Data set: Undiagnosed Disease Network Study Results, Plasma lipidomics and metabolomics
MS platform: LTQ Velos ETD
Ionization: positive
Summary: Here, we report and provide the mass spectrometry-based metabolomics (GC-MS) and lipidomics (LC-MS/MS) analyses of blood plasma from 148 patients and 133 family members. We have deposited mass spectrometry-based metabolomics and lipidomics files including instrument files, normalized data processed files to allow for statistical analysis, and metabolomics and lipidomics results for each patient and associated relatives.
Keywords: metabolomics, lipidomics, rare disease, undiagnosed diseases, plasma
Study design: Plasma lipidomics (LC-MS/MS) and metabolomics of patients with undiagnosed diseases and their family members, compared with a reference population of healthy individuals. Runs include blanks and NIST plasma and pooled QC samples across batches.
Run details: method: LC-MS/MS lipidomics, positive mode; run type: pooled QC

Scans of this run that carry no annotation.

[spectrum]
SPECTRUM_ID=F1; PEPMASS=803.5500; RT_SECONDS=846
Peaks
picco 203.0752: 567
picco 204.0839: 583
picco 219.1315: 10000
picco 220.1316: 8174
picco 221.1239: 2063
picco 729.5179: 522
picco 730.4601: 1003
picco 784.9974: 922
picco 785.8779: 1642
picco 786.5129: 5576

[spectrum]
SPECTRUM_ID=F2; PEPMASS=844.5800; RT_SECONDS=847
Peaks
picco 184.1030: 2467
picco 264.2499: 7006
picco 502.5700: 3267
picco 520.4818: 3814
picco 626.3586: 3411
picco 714.4177: 4614
picco 724.6210: 5656
picco 756.1587: 2724
picco 759.3930: 4617
picco 760.0094: 3392
picco 786.7778: 3626
picco 798.6202: 2642
picco 826.4963: 10000
picco 827.6332: 4436

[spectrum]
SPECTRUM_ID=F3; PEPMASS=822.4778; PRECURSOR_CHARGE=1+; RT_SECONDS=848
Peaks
picco 386.1550: 734
picco 518.2544: 442
picco 548.2593: 673
picco 604.3165: 10000
picco 762.5178: 457
picco 763.5692: 635
picco 766.4350: 6294
picco 805.5917: 436
picco 822.4877: 6187

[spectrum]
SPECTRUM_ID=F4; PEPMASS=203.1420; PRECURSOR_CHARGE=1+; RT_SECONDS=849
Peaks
picco 121.1298: 562
picco 143.0460: 10000
picco 157.1182: 424
picco 161.1411: 2198
picco 162.1065: 603
picco 175.1641: 1390
picco 185.1795: 1219
picco 188.2118: 518

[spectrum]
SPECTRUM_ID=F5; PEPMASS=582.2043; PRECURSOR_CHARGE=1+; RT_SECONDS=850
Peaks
picco 237.1230: 4199
picco 311.1580: 506
picco 371.1550: 836
picco 532.5690: 1122
picco 533.2344: 10000

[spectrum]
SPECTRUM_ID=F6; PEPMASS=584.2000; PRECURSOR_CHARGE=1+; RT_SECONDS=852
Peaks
picco 237.0789: 10000
picco 238.0794: 3313
picco 239.0756: 5474
picco 311.0977: 525
picco 313.0948: 582

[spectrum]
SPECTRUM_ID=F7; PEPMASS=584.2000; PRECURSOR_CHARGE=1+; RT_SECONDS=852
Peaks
picco 237.0416: 2026
picco 238.0702: 876
picco 239.0346: 1316
picco 373.0851: 539
picco 534.1708: 1322
picco 535.1400: 10000

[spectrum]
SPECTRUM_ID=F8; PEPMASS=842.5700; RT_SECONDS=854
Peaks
picco 258.2740: 2733
picco 401.4483: 3426
picco 429.4235: 2936
picco 537.3061: 4576
picco 624.2589: 5270
picco 659.6775: 3765
picco 677.5358: 2861
picco 698.5333: 2952
picco 771.4738: 3986
picco 784.3222: 10000
picco 812.7520: 3608
picco 824.2249: 6643
picco 824.8443: 6356
picco 825.7734: 3291

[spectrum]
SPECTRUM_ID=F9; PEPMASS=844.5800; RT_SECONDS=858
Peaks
picco 645.6102: 4027
picco 672.6319: 2909
picco 720.7104: 2752
picco 759.4993: 7091
picco 763.7616: 3230
picco 784.7417: 5259
picco 785.7363: 6449
picco 786.4492: 3634
picco 787.1878: 2761
picco 788.1979: 3831
picco 791.6436: 3330
picco 800.6210: 4265
picco 812.4625: 3036
picco 826.6378: 10000

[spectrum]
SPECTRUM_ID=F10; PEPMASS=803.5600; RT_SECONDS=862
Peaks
picco 184.0257: 3210
picco 219.2487: 3000
picco 220.1737: 2155
picco 673.4437: 2081
picco 683.4550: 3696
picco 718.3397: 1752
picco 721.7243: 1807
picco 741.7549: 1682
picco 743.3768: 2981
picco 744.2921: 2086
picco 745.5249: 2556
picco 785.5479: 6724
picco 786.4346: 5181
picco 803.5591: 10000

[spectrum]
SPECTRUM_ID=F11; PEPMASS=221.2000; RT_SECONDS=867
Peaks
picco 110.9926: 567
picco 113.0317: 504
picco 123.1002: 867
picco 125.1462: 829
picco 133.1423: 863
picco 157.1677: 541
picco 161.2107: 1923
picco 163.1852: 2927
picco 165.0914: 1138
picco 175.1138: 1716
picco 179.1751: 1372
picco 185.1274: 614
picco 193.1278: 531
picco 203.2264: 10000

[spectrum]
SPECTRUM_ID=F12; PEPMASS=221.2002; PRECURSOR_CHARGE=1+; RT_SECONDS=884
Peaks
picco 111.1021: 681
picco 118.8714: 770
picco 121.0619: 1251
picco 123.0642: 1268
picco 125.0532: 776
picco 159.1392: 806
picco 161.0928: 1304
picco 161.9409: 1521
picco 175.0596: 4602
picco 179.1970: 1089
picco 180.0410: 812
picco 193.1279: 1360
picco 203.0752: 10000
picco 204.1653: 1469

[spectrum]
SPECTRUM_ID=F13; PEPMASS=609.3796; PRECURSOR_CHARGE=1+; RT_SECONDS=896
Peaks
picco 184.0728: 10000
picco 185.0762: 1381
picco 255.1191: 409
picco 363.1700: 1240
picco 609.3823: 827

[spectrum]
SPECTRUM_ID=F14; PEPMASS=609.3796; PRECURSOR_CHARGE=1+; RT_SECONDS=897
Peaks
picco 183.9981: 9258
picco 185.0892: 947
picco 283.2081: 918
picco 365.1701: 1073
picco 419.1969: 1166
picco 475.4149: 1488
picco 479.2769: 1998
picco 521.2061: 1123
picco 549.1669: 4875
picco 550.5930: 973
picco 551.3461: 3403
picco 590.5519: 7314
picco 591.4842: 10000
picco 592.4613: 4011

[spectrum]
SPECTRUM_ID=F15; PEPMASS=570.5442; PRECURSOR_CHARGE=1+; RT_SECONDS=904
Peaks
picco 121.0696: 420
picco 123.1005: 425
picco 135.0223: 802
picco 137.0584: 552
picco 149.0536: 534
picco 225.1581: 3999
picco 254.2616: 1687
picco 272.2880: 10000
picco 328.3228: 1529
picco 371.2250: 910
picco 496.5843: 1300
picco 527.3560: 443
picco 552.5563: 1056
picco 553.5159: 2590

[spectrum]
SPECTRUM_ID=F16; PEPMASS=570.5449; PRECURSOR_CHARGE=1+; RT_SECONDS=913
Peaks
picco 121.1091: 431
picco 123.0531: 481
picco 135.0369: 782
picco 137.0415: 528
picco 149.0132: 544
picco 225.1739: 4387
picco 254.2863: 1964
picco 272.2782: 10000
picco 328.3534: 1444
picco 496.5374: 1308
picco 553.4122: 973

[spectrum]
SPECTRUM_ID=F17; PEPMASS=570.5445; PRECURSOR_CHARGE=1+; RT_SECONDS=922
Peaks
picco 122.9888: 186
picco 134.9961: 318
picco 136.9994: 178
picco 149.0179: 215
picco 207.1140: 187
picco 225.0931: 1752
picco 254.2289: 823
picco 271.2588: 287
picco 272.2231: 4041
picco 328.2946: 498
picco 496.4843: 535
picco 514.4899: 169
picco 553.3766: 330
picco 570.5363: 10000

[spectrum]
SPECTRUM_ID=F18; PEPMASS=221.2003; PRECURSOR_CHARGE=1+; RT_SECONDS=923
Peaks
picco 107.0656: 587
picco 111.1300: 961
picco 125.1396: 762
picco 135.0571: 580
picco 147.1489: 928
picco 161.0153: 812
picco 165.1279: 540
picco 175.1787: 3142
picco 177.1073: 2014
picco 179.1076: 1600
picco 185.1436: 997
picco 193.1667: 1188
picco 203.1118: 10000
picco 204.0357: 1108

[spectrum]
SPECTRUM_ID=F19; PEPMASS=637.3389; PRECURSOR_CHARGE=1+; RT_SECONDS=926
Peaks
picco 311.1301: 528
picco 337.1778: 439
picco 353.1816: 571
picco 367.1959: 1196
picco 375.1005: 4141
picco 385.2973: 447
picco 417.1652: 408
picco 431.1563: 10000
picco 581.2543: 965

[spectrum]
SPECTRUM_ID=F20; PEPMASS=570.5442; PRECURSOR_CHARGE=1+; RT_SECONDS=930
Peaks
picco 123.0132: 191
picco 134.9913: 329
picco 137.0697: 180
picco 149.0264: 269
picco 207.2287: 170
picco 225.1251: 1697
picco 254.2278: 820
picco 271.2636: 266
picco 272.2481: 3938
picco 328.2954: 622
picco 496.4959: 540
picco 513.3171: 186
picco 514.2761: 1027
picco 570.5465: 10000

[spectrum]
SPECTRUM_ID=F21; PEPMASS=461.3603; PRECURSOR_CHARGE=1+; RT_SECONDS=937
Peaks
picco 83.0509: 1327
picco 85.0296: 5503
picco 99.0043: 5342
picco 140.9898: 10000
picco 148.9771: 1501
picco 155.0040: 6450
picco 167.0424: 811
picco 289.0930: 7817
picco 303.0400: 7598
picco 307.1441: 8828
picco 321.1251: 8975
picco 443.2881: 1328
picco 452.6834: 413

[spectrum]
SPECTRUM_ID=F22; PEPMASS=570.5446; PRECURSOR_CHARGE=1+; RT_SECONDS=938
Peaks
picco 123.0138: 185
picco 135.0165: 399
picco 137.0390: 195
picco 148.9991: 228
picco 207.1023: 180
picco 225.1396: 1824
picco 254.2278: 897
picco 271.2715: 319
picco 272.2526: 3987
picco 328.2951: 565
picco 496.5137: 477
picco 514.5269: 161
picco 570.5488: 10000

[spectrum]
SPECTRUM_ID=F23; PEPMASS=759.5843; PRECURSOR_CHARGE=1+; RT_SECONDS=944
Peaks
picco 104.1064: 543
picco 184.0729: 10000
picco 185.0766: 1075
picco 474.4654: 956
picco 492.4738: 838
picco 514.4482: 462
picco 576.4977: 403
picco 638.4380: 570
picco 639.4514: 450
picco 683.4260: 649
picco 699.4636: 623
picco 700.4734: 731
picco 701.4313: 1112
picco 742.4905: 508

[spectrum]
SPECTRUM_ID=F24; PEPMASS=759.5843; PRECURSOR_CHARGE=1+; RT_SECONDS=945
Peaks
picco 184.0079: 2830
picco 281.1797: 1454
picco 618.7260: 1450
picco 635.5384: 3052
picco 638.6519: 1716
picco 697.6591: 1707
picco 699.6192: 7842
picco 700.5688: 7607
picco 701.5204: 10000
picco 730.1708: 1436
picco 741.7269: 4351
picco 742.6461: 4939
picco 743.7538: 1593
picco 750.7325: 1626

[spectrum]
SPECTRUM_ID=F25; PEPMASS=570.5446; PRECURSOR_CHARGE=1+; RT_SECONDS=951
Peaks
picco 135.0478: 1191
picco 149.0451: 531
picco 207.1856: 526
picco 225.1232: 5541
picco 254.2425: 2442
picco 271.2229: 1363
picco 272.2350: 10000
picco 273.2643: 630
picco 328.2330: 1518
picco 371.2044: 1778
picco 478.3444: 1077
picco 496.5219: 1178
picco 552.4012: 1592
picco 553.3729: 5347

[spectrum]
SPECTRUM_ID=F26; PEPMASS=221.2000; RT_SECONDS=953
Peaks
picco 109.0513: 557
picco 110.9965: 654
picco 125.0394: 1131
picco 133.0746: 716
picco 147.1768: 482
picco 155.0567: 665
picco 161.1631: 937
picco 162.0582: 435
picco 163.1058: 1366
picco 175.0008: 2236
picco 177.1474: 544
picco 179.1385: 905
picco 192.9863: 1145
picco 203.1638: 10000

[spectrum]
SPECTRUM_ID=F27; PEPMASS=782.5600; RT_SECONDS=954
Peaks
picco 183.9887: 10000
picco 184.9971: 2815
picco 185.9969: 917
picco 641.5590: 447
picco 697.5769: 2329
picco 723.5875: 428
picco 724.5732: 1335
picco 764.6172: 417

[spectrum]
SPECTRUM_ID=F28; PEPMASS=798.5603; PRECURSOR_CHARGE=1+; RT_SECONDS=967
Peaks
picco 183.9758: 10000
picco 739.5724: 2695

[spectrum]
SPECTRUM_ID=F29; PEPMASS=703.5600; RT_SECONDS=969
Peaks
picco 183.9867: 10000
picco 184.9889: 2720
picco 185.9711: 995
picco 684.5787: 465
picco 685.5968: 1162

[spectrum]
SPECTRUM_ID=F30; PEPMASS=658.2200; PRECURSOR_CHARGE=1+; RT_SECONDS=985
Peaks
picco 163.0602: 648
picco 237.0789: 10000
picco 238.0795: 2949
picco 239.0757: 4185
picco 311.0973: 512
picco 313.0946: 423

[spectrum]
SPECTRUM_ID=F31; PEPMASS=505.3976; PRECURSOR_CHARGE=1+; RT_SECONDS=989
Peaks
picco 281.0552: 679
picco 355.8607: 964
picco 417.2959: 1079
picco 431.2084: 751
picco 445.3130: 1907
picco 446.3302: 979
picco 447.3441: 2152
picco 459.4883: 776
picco 469.4955: 1042
picco 470.2857: 977
picco 487.3180: 10000
picco 488.3409: 3770
picco 496.8099: 5181
picco 497.4590: 2108

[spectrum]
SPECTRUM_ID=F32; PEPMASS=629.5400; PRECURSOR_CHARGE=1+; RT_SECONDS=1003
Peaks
picco 269.1559: 513
picco 270.1588: 599
picco 341.3028: 5439
picco 342.2511: 10000
picco 343.2431: 5483

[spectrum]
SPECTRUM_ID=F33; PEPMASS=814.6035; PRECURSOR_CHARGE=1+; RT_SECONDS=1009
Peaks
picco 146.9815: 3601
picco 184.0727: 4922
picco 609.4854: 2197
picco 631.4673: 10000
picco 755.4614: 1351

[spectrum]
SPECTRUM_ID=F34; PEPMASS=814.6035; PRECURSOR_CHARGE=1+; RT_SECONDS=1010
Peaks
picco 631.4435: 1267
picco 755.4310: 10000
picco 756.5469: 1410

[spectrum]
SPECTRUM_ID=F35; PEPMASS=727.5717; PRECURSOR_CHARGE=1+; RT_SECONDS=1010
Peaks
picco 184.0344: 10000
picco 668.5201: 3896
picco 709.6349: 1274

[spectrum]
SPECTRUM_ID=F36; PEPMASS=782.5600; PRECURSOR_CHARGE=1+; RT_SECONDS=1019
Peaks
picco 124.9995: 431
picco 184.0729: 10000
picco 185.0763: 2426
picco 186.0771: 1017

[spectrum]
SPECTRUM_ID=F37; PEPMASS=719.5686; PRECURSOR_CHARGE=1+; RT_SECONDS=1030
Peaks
picco 184.0369: 10000
picco 595.5474: 1181
picco 701.6368: 1616

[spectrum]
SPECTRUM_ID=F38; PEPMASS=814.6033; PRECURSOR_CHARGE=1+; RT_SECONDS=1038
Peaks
picco 118.8378: 443
picco 124.9981: 618
picco 184.0730: 10000
picco 459.2145: 508
picco 502.3284: 5244
picco 503.3315: 2642
picco 504.3446: 1153
picco 524.3128: 1902
picco 525.3149: 1113
picco 562.1167: 531
picco 599.5017: 580
picco 622.0073: 450
picco 665.2595: 500
picco 731.6791: 455

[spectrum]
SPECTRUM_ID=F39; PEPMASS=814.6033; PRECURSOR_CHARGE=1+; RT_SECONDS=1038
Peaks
picco 184.1127: 2039
picco 502.4205: 6982
picco 503.3587: 4429
picco 504.4220: 2786
picco 505.4863: 1252
picco 525.5097: 1442
picco 526.4791: 1343
picco 662.6883: 1456
picco 673.3780: 10000
picco 674.0266: 6675
picco 674.7933: 5854
picco 755.5529: 3000
picco 756.6623: 9385
picco 796.7722: 1078

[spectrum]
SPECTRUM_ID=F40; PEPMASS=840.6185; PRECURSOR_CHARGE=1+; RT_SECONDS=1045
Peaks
picco 237.9931: 748
picco 502.3749: 680
picco 556.3227: 1177
picco 560.2556: 1411
picco 599.4882: 985
picco 657.6174: 1157
picco 699.4109: 411
picco 778.5664: 540
picco 780.6506: 1089
picco 781.5442: 3755
picco 782.6442: 10000
picco 805.6444: 430
picco 808.5015: 773
picco 822.6431: 962

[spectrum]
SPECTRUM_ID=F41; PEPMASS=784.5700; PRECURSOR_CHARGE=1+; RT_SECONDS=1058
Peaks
picco 184.0370: 10000
picco 185.0255: 2715
picco 185.9984: 923
picco 725.5115: 1455

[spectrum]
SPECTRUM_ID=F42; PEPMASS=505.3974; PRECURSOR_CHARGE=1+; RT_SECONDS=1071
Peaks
picco 264.2615: 804
picco 281.2843: 716
picco 355.2057: 717
picco 417.2751: 858
picco 445.3357: 2510
picco 446.3877: 1995
picco 447.2965: 1657
picco 469.3438: 783
picco 470.3297: 703
picco 486.5813: 837
picco 487.3509: 9053
picco 488.3222: 3675
picco 496.3199: 1564
picco 497.0862: 10000

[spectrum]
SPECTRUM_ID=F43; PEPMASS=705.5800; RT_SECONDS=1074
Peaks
picco 184.0728: 10000
picco 185.0764: 2551
picco 186.0771: 1048

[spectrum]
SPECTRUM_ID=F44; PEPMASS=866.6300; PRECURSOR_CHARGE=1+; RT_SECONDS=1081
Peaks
picco 807.6475: 1660
picco 808.7004: 10000
picco 828.7151: 1343
picco 848.7020: 1849
picco 849.7273: 459

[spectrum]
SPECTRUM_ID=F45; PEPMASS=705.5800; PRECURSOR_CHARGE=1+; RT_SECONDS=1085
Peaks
picco 124.9995: 435
picco 184.0729: 10000
picco 185.0764: 2676
picco 186.0771: 1107

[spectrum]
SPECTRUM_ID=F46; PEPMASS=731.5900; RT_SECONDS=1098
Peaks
picco 184.0727: 10000
picco 185.0672: 2111
picco 186.1467: 647
picco 682.2567: 1270
picco 713.7532: 872

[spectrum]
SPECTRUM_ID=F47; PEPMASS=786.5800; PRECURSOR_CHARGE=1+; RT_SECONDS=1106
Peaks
picco 124.9995: 534
picco 184.0730: 10000
picco 185.0765: 4211
picco 186.0773: 4448
picco 187.0808: 894

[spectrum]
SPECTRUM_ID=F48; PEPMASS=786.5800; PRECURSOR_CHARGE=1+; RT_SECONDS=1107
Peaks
picco 184.0143: 10000
picco 185.0216: 5312
picco 186.0118: 5024
picco 187.0195: 1006
picco 645.5443: 921
picco 743.5137: 1404

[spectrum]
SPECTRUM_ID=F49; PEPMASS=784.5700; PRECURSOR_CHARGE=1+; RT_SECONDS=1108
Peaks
picco 184.1108: 10000
picco 185.0592: 2864
picco 186.0512: 1008

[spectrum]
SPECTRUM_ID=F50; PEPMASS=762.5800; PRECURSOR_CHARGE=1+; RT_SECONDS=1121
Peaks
picco 184.0729: 10000
picco 185.0764: 3813
picco 186.0772: 3489
picco 187.0807: 618

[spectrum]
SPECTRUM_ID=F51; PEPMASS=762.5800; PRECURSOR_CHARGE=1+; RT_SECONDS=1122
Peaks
picco 184.0666: 10000
picco 185.0530: 4028
picco 186.0396: 3684
picco 186.9964: 665

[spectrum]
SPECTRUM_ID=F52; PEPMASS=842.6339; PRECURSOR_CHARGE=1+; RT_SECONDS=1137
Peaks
picco 146.9815: 1989
picco 184.0728: 10000
picco 637.5186: 1328
picco 659.4991: 5195
picco 783.4899: 715

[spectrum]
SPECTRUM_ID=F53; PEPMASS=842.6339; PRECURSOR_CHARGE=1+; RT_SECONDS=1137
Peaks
picco 184.0768: 643
picco 659.6457: 1103
picco 783.5208: 8994
picco 784.6439: 10000

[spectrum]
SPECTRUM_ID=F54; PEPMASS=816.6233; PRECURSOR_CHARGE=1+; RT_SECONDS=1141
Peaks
picco 183.9729: 10000
picco 550.3260: 1432
picco 675.2171: 610
picco 757.5447: 500
picco 758.5791: 1064

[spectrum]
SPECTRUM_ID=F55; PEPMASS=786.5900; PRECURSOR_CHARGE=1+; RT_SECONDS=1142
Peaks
picco 183.9633: 10000
picco 184.9575: 2695
picco 185.9590: 1049

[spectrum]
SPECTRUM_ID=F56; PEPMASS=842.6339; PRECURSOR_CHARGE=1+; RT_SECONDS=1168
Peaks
picco 184.0381: 2505
picco 458.3559: 680
picco 550.5322: 406
picco 701.0727: 405
picco 782.6759: 946
picco 783.6587: 3977
picco 784.6719: 10000
picco 824.9208: 814

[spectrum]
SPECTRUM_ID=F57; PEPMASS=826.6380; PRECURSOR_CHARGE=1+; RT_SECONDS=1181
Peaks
picco 184.0533: 4263
picco 462.4102: 1661
picco 589.6601: 714
picco 598.5880: 797
picco 627.8571: 823
picco 629.5714: 769
picco 766.5873: 2825
picco 767.5092: 10000
picco 768.5500: 4707
picco 790.6027: 918
picco 794.5987: 1247
picco 795.6545: 734
picco 808.5660: 1377
picco 809.5289: 860

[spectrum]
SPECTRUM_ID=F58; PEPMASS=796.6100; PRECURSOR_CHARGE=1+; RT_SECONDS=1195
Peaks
picco 184.0421: 10000
picco 185.0437: 2673
picco 186.0377: 1093
picco 616.7451: 1510
picco 634.6625: 534

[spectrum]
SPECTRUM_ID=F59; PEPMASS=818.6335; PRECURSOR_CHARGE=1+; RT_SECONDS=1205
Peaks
picco 184.0437: 2101
picco 759.7391: 2751
picco 760.6651: 10000

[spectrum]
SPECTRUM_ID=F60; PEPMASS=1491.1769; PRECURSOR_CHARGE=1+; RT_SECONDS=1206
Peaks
picco 731.6071: 5557
picco 732.6101: 1108
picco 760.6063: 8594
picco 761.5687: 1685
picco 774.5994: 907
picco 943.6490: 10000
picco 944.5665: 2487

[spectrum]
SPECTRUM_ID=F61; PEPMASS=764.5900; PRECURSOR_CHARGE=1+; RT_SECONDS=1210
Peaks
picco 124.9994: 412
picco 184.0729: 10000
picco 185.0765: 4399
picco 186.0772: 4639
picco 187.0807: 1034

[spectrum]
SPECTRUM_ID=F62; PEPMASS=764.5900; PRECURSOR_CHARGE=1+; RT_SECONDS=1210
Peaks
picco 183.9893: 10000
picco 184.9935: 4949
picco 186.0050: 5327
picco 187.0101: 1315
picco 636.9969: 676

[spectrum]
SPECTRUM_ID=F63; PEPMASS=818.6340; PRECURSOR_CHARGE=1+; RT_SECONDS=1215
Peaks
picco 184.0068: 3665
picco 759.7294: 1510
picco 760.7369: 10000

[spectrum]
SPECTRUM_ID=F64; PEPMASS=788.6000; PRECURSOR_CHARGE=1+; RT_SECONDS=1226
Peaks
picco 184.0097: 10000
picco 185.0072: 2351
picco 185.9848: 1055

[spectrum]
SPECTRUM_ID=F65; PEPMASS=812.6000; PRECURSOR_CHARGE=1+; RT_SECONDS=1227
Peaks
picco 184.0336: 10000
picco 185.0452: 2632
picco 186.0331: 1074

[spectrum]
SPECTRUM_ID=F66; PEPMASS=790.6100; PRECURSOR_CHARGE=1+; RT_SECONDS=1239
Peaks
picco 184.0729: 10000
picco 185.0765: 4348
picco 186.0772: 4453
picco 187.0808: 1057

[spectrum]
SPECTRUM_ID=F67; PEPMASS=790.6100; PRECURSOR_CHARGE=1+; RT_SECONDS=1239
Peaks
picco 183.9815: 10000
picco 184.9789: 4492
picco 185.9695: 4556
picco 186.9607: 996

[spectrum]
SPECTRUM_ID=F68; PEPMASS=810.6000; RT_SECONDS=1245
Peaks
picco 184.0178: 10000
picco 184.9350: 704
picco 626.6307: 1426
picco 627.5702: 1511
picco 749.5834: 771
picco 750.5826: 7910
picco 751.5439: 9160
picco 792.6971: 714

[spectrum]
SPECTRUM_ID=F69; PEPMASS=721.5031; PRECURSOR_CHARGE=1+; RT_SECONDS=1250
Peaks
picco 184.0726: 10000
picco 185.0763: 2334
picco 186.0769: 1394
picco 280.2985: 637
picco 551.3250: 540

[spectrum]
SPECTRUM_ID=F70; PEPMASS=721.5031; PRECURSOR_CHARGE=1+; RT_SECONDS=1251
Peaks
picco 184.0517: 10000
picco 184.9844: 2183
picco 186.1502: 1090
picco 575.5673: 509
picco 597.6406: 1043

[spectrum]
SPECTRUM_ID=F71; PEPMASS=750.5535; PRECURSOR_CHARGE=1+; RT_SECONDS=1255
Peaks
picco 183.9997: 10000
picco 184.9872: 2253
picco 361.3211: 640
picco 364.2711: 1199
picco 390.2744: 3831
picco 392.3727: 1039
picco 609.6414: 607
picco 625.5612: 7388
picco 626.5577: 5786
picco 663.4777: 438
picco 706.5742: 431
picco 707.5649: 1111
picco 732.5730: 806

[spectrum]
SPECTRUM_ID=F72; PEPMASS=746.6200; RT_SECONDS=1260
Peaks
picco 184.0341: 10000
picco 184.9564: 1107
picco 603.8950: 1740
picco 604.6826: 9912
picco 605.5215: 5410
picco 727.6359: 725
picco 728.6466: 498

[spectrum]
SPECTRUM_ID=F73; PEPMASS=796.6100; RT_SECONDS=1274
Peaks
picco 184.0304: 10000
picco 185.0359: 2023
picco 186.0195: 671
picco 527.3889: 752
picco 528.3894: 475
picco 737.6774: 1451

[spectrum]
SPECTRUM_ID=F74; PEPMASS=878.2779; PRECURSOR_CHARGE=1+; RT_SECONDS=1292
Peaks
picco 237.0398: 1909
picco 279.1336: 2107
picco 607.2678: 511
picco 817.6131: 598
picco 818.6206: 8384
picco 819.6008: 3713
picco 828.4216: 1346
picco 829.2674: 10000

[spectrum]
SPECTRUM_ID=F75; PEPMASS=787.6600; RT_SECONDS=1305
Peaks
picco 184.0507: 10000
picco 185.0747: 2490
picco 186.1109: 836
picco 769.7826: 2054

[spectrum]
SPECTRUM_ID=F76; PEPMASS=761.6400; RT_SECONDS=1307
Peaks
picco 184.0076: 10000
picco 184.9727: 1869
picco 742.6562: 1477

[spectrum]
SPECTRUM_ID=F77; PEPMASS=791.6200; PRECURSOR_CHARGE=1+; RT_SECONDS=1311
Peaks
picco 124.9994: 413
picco 184.0728: 10000
picco 185.0764: 3330
picco 186.0772: 2363

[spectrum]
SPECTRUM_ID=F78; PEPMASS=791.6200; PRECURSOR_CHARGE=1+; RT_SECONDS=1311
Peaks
picco 184.0101: 10000
picco 184.9942: 3689
picco 186.0114: 2379
picco 762.0702: 404

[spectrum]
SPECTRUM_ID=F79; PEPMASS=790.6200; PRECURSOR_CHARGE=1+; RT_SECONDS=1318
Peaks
picco 183.9811: 10000
picco 184.9711: 2722
picco 185.9879: 1002
picco 666.5743: 671
picco 790.6188: 624

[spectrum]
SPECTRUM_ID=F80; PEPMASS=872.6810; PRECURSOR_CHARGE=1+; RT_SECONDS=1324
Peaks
picco 184.0247: 1207
picco 309.2755: 865
picco 812.6241: 767
picco 813.5798: 5674
picco 814.6769: 10000
picco 833.7424: 715
picco 842.3963: 2471
picco 843.1814: 762
picco 854.7413: 917
picco 855.7996: 531

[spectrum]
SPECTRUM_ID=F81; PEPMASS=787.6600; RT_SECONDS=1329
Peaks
picco 184.0418: 10000
picco 184.9829: 2202
picco 186.0341: 515
picco 769.7358: 1471

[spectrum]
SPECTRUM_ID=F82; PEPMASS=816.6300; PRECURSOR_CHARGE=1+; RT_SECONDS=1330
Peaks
picco 184.0179: 10000
picco 184.9966: 2869
picco 186.0187: 921
picco 773.4891: 651

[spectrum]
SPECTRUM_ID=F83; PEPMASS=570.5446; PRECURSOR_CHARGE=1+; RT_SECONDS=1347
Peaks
picco 121.0104: 415
picco 123.0240: 512
picco 135.0044: 996
picco 137.0151: 521
picco 149.0258: 637
picco 207.1221: 509
picco 225.1254: 5021
picco 254.2507: 2570
picco 271.2818: 1106
picco 272.2414: 10000
picco 299.1928: 4136
picco 328.2924: 1561
picco 496.5012: 824

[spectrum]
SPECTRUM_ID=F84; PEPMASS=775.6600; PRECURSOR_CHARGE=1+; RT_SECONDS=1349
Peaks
picco 184.0315: 10000
picco 185.0129: 2854
picco 185.9980: 1108
picco 757.6770: 2168

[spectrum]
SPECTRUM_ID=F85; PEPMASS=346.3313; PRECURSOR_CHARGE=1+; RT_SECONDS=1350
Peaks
picco 95.1251: 797
picco 97.0658: 752
picco 109.0146: 605
picco 111.0862: 615
picco 121.1152: 1837
picco 135.0285: 2040
picco 149.1104: 1321
picco 150.1300: 593
picco 158.1669: 578
picco 172.1505: 734
picco 253.2303: 1124
picco 254.2238: 5493
picco 271.2538: 1678
picco 272.2756: 10000

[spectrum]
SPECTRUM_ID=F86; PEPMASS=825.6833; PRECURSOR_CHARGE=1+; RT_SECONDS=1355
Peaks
picco 183.9575: 10000
picco 765.6214: 1009
picco 766.5920: 1730
picco 795.8404: 432
picco 807.7321: 2018

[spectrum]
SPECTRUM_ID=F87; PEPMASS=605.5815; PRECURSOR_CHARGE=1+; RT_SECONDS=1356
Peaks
picco 264.2430: 1725
picco 265.1984: 1188
picco 299.2115: 7358
picco 300.3332: 493
picco 346.3364: 6245
picco 569.6489: 502
picco 570.5632: 7075
picco 586.6188: 787
picco 587.6136: 4910
picco 588.5760: 10000

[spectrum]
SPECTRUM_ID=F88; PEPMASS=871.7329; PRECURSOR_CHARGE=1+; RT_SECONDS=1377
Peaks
picco 104.1064: 850
picco 184.0728: 10000
picco 185.0767: 868
picco 250.1199: 1327
picco 268.1300: 2773
picco 269.1328: 702
picco 688.5338: 1006

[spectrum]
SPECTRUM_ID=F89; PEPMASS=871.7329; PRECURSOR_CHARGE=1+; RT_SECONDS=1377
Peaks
picco 184.1380: 928
picco 250.2280: 1517
picco 268.1566: 9048
picco 269.2009: 2306
picco 633.6043: 1046
picco 687.7172: 1439
picco 688.6434: 9199
picco 689.6377: 1142
picco 786.6602: 1946
picco 787.7072: 10000
picco 812.5965: 5625
picco 813.6623: 8467
picco 852.8495: 1078
picco 853.8654: 1178

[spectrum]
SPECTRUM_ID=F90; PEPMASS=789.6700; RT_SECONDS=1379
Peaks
picco 184.0165: 10000
picco 185.0136: 2686
picco 186.0218: 956
picco 771.6968: 2239

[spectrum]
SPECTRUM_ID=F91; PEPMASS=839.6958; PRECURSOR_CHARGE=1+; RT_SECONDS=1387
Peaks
picco 183.9781: 10000
picco 779.6511: 1401
picco 780.6411: 934
picco 821.7298: 2527
